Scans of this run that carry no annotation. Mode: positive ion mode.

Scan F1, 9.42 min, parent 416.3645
#mz	I
119.0922	19
121.0625	27
122.0707	28
123.0798	80
137.0590	28
138.0626	23
145.1043	21
150.0684	156
151.0750	952
152.0800	170
160.0593	20
163.1121	21
165.0917	27
177.0907	107
178.0918	21
191.1071	175
192.1101	36
205.1171	66
416.3635	1000

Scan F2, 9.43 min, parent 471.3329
#mz	I
81.0680	65
98.9818	50
137.0924	60
139.1465	55
145.1184	67
151.1524	47
174.0619	55
189.0892	70
223.1201	45
251.0479	50
283.1483	45
300.1451	70
327.0489	70
360.1886	62
363.3071	70
411.3199	42
423.3337	45
427.3376	40
441.3420	50
468.4276	75
469.3136	97
469.4158	40
471.3341	1000

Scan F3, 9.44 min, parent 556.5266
#mz	I
87.0414	203
104.9887	80
111.1180	83
121.1029	100
124.0875	411
133.0849	87
194.8574	83
227.2072	103
266.2800	118
267.2935	89
268.2633	328
282.2767	107
284.2884	259
285.2876	87
286.2808	80
371.2362	91
376.4108	76
518.4823	80
520.4987	83
536.4977	286
537.4981	109
538.5207	359
539.5364	217
553.4379	94
554.3982	123
554.4406	150
554.5135	225
556.5334	1000

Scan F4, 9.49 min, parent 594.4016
#mz	I
87.0461	128
95.0849	151
157.1084	98
214.1154	77
214.9884	108
218.1492	108
221.1443	91
227.2103	91
255.2314	165
264.2730	94
282.2858	135
283.2814	77
286.1939	84
299.2937	81
300.0573	111
309.3258	165
310.3101	182
312.2440	88
327.3430	135
328.3190	145
389.2008	101
399.2782	81
415.2440	118
435.3661	104
591.3915	94
591.9280	104
592.3871	101
594.4094	1000

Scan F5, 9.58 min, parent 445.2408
#mz	I
109.0628	65
109.0982	60
118.0930	58
161.0573	53
174.1367	53
175.1129	53
241.1407	46
283.1457	50
342.0110	75
401.2387	50
429.0781	43
443.3219	409
443.4532	55
445.2437	1000

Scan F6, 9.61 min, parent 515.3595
#mz	I
84.0430	200
98.9829	140
99.0743	30
142.0224	39
163.1526	42
165.0893	64
170.0483	34
267.1654	78
308.8456	42
308.9860	41
327.1949	34
355.2138	30
435.2821	39
436.3715	49
467.3783	58
469.3097	44
473.3035	30
479.4730	41
481.1795	41
489.8102	34
512.3569	51
513.3806	95
515.3544	1000

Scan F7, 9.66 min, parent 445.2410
#mz	I
121.9515	41
175.1304	45
180.2117	43
267.2059	45
269.0463	35
376.1969	49
399.2369	98
428.3549	45
430.2384	39
443.3333	339
445.2423	1000

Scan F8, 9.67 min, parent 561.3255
#mz	I
87.0433	137
117.0873	50
124.0889	80
141.0540	50
191.9983	46
227.0382	41
281.2886	137
282.2795	178
283.2629	41
298.1499	69
310.3099	141
310.3348	82
327.3329	39
333.1477	41
399.2366	48
415.2329	41
457.2761	37
495.2449	59
515.3209	93
522.5701	48
534.3295	63
548.3432	59
558.3748	56
558.5352	50
559.3136	74
559.3830	796
559.4998	139
561.3223	1000

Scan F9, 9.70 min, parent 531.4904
#mz	I
98.0736	305
100.0440	559
109.0993	491
133.0832	475
137.0948	491
253.1428	458
318.7893	390
431.3379	441
473.0233	373
475.2708	373
499.2638	305
528.3906	288
529.3501	1000

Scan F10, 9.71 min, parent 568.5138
#mz	I
76.0359	59
128.0507	69
152.1034	49
175.1333	61
177.1102	53
228.2030	55
282.2062	57
282.2785	1000
283.2759	110
284.2790	122
298.2563	71
299.2984	88
300.2922	149
309.3433	57
310.3101	415
311.3174	88
326.2740	193
331.3164	65
344.2788	88
345.1782	63
505.2339	59
537.2503	51
550.5078	75
565.4495	191
565.5740	281
566.4448	208
566.5732	267
566.6920	55

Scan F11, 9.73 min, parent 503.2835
#mz	I
109.1018	69
135.0210	55
217.1622	83
227.0903	57
227.2052	71
249.0650	48
261.2578	79
262.0283	55
279.8896	43
312.2907	52
317.0905	43
327.9356	76
399.2243	45
415.2202	88
418.3553	43
437.1930	38
458.2803	52
458.4191	48
459.3583	48
466.2106	40
500.3425	57
500.3701	69
500.4846	324
501.2510	69
501.3283	138
501.3726	102
501.4744	52
503.2840	1000

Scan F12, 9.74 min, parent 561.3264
#mz	I
101.0936	65
124.0854	247
125.0866	51
153.0043	67
193.1799	43
203.1221	49
223.1151	59
226.1164	43
227.2038	83
227.2580	65
243.9454	67
255.2309	158
268.0674	61
282.2759	43
299.3047	49
302.3073	43
310.3035	156
327.3379	59
332.1956	45
403.1287	38
479.3195	51
515.3207	142
516.3365	61
517.1651	45
558.3680	67
559.3805	1000
559.5038	47
561.3259	700

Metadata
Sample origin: Homo sapiens
MS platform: maXis
Study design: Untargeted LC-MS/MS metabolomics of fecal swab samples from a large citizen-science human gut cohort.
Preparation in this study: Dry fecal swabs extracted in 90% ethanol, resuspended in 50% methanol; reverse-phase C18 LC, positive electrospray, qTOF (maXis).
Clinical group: unhealthy (not otherwise specified)
Extract: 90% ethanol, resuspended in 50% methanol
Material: feces
Data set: AmericanGut3K dataset
Keywords: Fecal
MassIVE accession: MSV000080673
